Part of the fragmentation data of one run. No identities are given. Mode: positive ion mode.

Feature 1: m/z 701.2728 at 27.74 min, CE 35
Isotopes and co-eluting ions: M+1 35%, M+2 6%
475.194|159, 476.109|1000, 496.430|57, 547.576|36, 554.620|57, 597.607|82

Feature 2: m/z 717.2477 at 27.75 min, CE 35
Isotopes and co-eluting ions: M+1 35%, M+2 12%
491.082|1000, 552.520|77, 588.234|117, 680.980|90, 699.496|796, 708.149|223

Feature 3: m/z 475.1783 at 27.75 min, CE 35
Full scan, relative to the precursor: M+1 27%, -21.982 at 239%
249.138|1000

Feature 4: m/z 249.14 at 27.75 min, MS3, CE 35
91.971|21, 115.857|108, 138.315|24, 151.866|366, 180.112|63, 203.311|62, 231.130|1000, 232.258|70

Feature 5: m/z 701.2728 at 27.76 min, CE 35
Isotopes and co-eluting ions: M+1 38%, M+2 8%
475.028|266, 476.168|1000, 519.769|72, 596.693|186, 684.560|154

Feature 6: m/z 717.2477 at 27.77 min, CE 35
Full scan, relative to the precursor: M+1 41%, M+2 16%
265.091|101, 373.651|196, 473.112|175, 490.775|912, 491.417|75, 501.593|181, 551.999|56, 554.572|157, 668.390|113, 681.192|406, 696.404|64, 699.067|1000

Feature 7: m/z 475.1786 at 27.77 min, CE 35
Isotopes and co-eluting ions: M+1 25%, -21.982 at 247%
249.094|1000

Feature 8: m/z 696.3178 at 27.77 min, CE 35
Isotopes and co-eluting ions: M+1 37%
407.281|201, 444.510|1000, 453.342|572, 470.283|411, 678.246|418, 679.531|370

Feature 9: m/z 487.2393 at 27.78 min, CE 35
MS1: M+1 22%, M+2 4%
196.988|63, 224.852|49, 243.138|487, 261.159|1000, 374.911|42, 381.140|12, 440.905|13, 469.546|18, 470.262|32, 471.272|16

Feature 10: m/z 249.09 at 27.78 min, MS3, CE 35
151.968|584, 172.972|34, 231.114|1000

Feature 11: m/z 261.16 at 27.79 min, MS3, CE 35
128.907|29, 147.082|45, 243.161|1000, 244.323|15

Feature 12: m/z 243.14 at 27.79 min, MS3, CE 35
129.149|32, 132.056|133, 197.116|707, 215.206|14, 225.049|1000

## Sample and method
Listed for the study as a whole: food metagenome, blank sample
MS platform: LTQ-FT (Thermo Fisher Scientific)
Run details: organism: food metagenome; food: Cheese (Parmesan)
Study: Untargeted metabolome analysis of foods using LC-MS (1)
